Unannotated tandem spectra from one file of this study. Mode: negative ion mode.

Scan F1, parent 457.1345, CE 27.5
59.0138 (25)
61.9883 (7)
71.0139 (18)
72.9932 (3)
79.9573 (3)
85.0295 (6)
89.0245 (15)
95.0142 (3)
96.9603 (5)
101.0246 (14)
107.0138 (3)
111.0087 (4)
113.0247 (7)
117.0349 (7)
119.0356 (6)
119.0504 (11)
123.0091 (18)
125.0247 (27)
125.0609 (6)
137.0248 (3)
139.0035 (5)
143.0719 (3)
145.0297 (30)
151.0038 (9)
161.0249 (3)
163.0403 (13)
167.0349 (4)
168.0068 (5)
169.0145 (35)
211.0247 (5)
271.0457 (4)
305.0696 (5)
305.1242 (23)
311.0712 (3)
439.1256 (7)
457.1309 (100)

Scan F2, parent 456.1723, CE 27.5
59.0138 (1)
61.9883 (100)
69.7439 (1)

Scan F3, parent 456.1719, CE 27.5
59.0138 (1)
61.9883 (100)

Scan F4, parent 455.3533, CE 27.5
59.0138 (1)
61.9883 (1)
78.9592 (1)
455.3540 (100)

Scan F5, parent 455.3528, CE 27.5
407.3310 (1)
455.3528 (100)

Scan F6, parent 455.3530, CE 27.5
455.3526 (100)

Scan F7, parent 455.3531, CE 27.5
59.0137 (1)
70.5101 (1)
351.3281 (1)
455.3529 (100)

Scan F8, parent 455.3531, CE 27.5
57.0345 (1)
69.4829 (1)
383.1030 (1)
455.3528 (100)

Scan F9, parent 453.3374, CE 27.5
409.3460 (1)
453.3374 (100)

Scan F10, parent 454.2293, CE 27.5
59.0138 (2)
61.9883 (100)
108.0218 (2)
109.0299 (1)
146.0614 (2)
152.0116 (2)
153.0194 (2)
241.0983 (2)
286.1321 (1)

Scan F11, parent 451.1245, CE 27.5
59.0138 (55)
61.9883 (22)
71.0138 (24)
85.0297 (8)
89.0246 (12)
93.0348 (8)
95.0139 (12)
101.0245 (14)
107.0141 (19)
108.0219 (48)
109.0297 (66)
111.0091 (13)
113.0245 (10)
119.0501 (7)
123.0090 (73)
124.0170 (9)
125.0246 (81)
136.9882 (9)
137.0247 (14)
139.0038 (22)
140.0118 (17)
141.0195 (10)
151.0039 (52)
152.0118 (69)
153.0196 (86)
168.0065 (20)
169.0144 (100)
211.0249 (22)
271.0457 (9)
273.0037 (15)
288.0276 (13)
289.0360 (7)
297.0614 (14)
313.0559 (12)
315.0721 (15)
407.0994 (20)

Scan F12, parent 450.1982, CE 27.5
61.9883 (100)

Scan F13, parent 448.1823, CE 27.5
59.0138 (21)
60.0171 (2)
61.9883 (100)
71.0137 (2)
73.0295 (1)
75.0088 (1)
85.0294 (1)
89.0245 (2)
93.0347 (1)
101.0244 (2)
113.0246 (1)
151.0038 (2)
155.1079 (2)
173.0455 (2)
187.0763 (2)
191.0564 (1)
212.0437 (1)
227.0350 (24)
227.1283 (3)
228.0383 (34)
229.0387 (2)
231.0663 (1)
231.1020 (1)
255.0297 (27)
256.0332 (52)
257.0385 (7)
271.9910 (2)
275.0934 (1)
284.0324 (18)
285.0364 (43)
286.0431 (15)
287.1503 (6)
299.9897 (6)
300.9947 (9)
315.0137 (4)
316.0180 (8)

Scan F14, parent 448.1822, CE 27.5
59.0138 (3)
61.9883 (100)
69.6215 (1)

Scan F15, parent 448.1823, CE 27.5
59.0137 (3)
61.9883 (100)

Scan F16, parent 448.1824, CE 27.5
59.0137 (2)
61.9883 (100)
315.9857 (1)

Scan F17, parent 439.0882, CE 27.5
78.9591 (41)
96.9603 (59)
96.9697 (100)
439.0862 (2)

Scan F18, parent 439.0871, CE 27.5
78.9591 (41)
96.9603 (57)
96.9697 (100)
439.0853 (3)

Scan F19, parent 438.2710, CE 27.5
59.0138 (1)
61.9883 (100)

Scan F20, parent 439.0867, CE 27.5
78.9591 (43)
96.9605 (17)
96.9697 (100)
439.0855 (2)

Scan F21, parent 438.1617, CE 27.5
59.0138 (1)
61.9883 (100)
375.1667 (1)

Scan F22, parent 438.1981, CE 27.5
59.0138 (1)
61.9883 (100)
211.1339 (1)
375.2024 (7)

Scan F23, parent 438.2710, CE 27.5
59.0138 (1)
61.9883 (100)
125.0248 (1)

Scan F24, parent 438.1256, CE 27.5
61.9883 (100)

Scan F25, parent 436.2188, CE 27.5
59.0139 (2)
61.9883 (100)

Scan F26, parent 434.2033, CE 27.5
59.0138 (4)
61.9883 (100)
153.0196 (2)
300.9956 (1)

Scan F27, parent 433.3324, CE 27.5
59.0139 (1)
61.9884 (1)
299.9912 (7)
300.9987 (5)
302.0032 (1)
433.3329 (100)

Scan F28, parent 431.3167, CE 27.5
431.3168 (100)

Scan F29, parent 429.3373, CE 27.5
59.0138 (1)
429.3374 (100)

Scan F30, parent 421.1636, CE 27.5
57.0148 (7)
59.0137 (14)
71.0138 (11)
71.0585 (6)
125.1243 (7)
421.1629 (100)

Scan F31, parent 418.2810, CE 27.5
61.9883 (100)
96.9605 (1)
125.9417 (1)

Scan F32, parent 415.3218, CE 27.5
127.0767 (1)
385.2739 (1)
415.3219 (100)

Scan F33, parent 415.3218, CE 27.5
59.0137 (1)
279.2322 (1)
415.3216 (100)

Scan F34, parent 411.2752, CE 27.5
59.0138 (100)
61.9883 (1)
78.9592 (2)
152.9959 (2)

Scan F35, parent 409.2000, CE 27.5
59.0137 (91)
61.9882 (82)
71.0139 (43)
89.0243 (28)
101.0247 (31)
120.9964 (45)
272.7599 (29)
409.1977 (100)

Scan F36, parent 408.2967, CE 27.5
59.0140 (2)
61.9883 (100)

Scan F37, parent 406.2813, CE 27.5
59.0138 (5)
61.9883 (100)
69.9658 (3)
363.2554 (1)

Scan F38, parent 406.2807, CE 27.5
59.0138 (1)
61.9883 (100)

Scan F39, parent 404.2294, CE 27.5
59.0139 (8)
61.9883 (100)

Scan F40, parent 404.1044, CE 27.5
61.9883 (100)
69.4454 (2)

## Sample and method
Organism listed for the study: Quercus aliena var. acutiserrata
Mass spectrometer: Q Exactive
Dataset: Reference metabolome of Quercus aliena var. acutiserrata, several tissues, redundant spectra removed
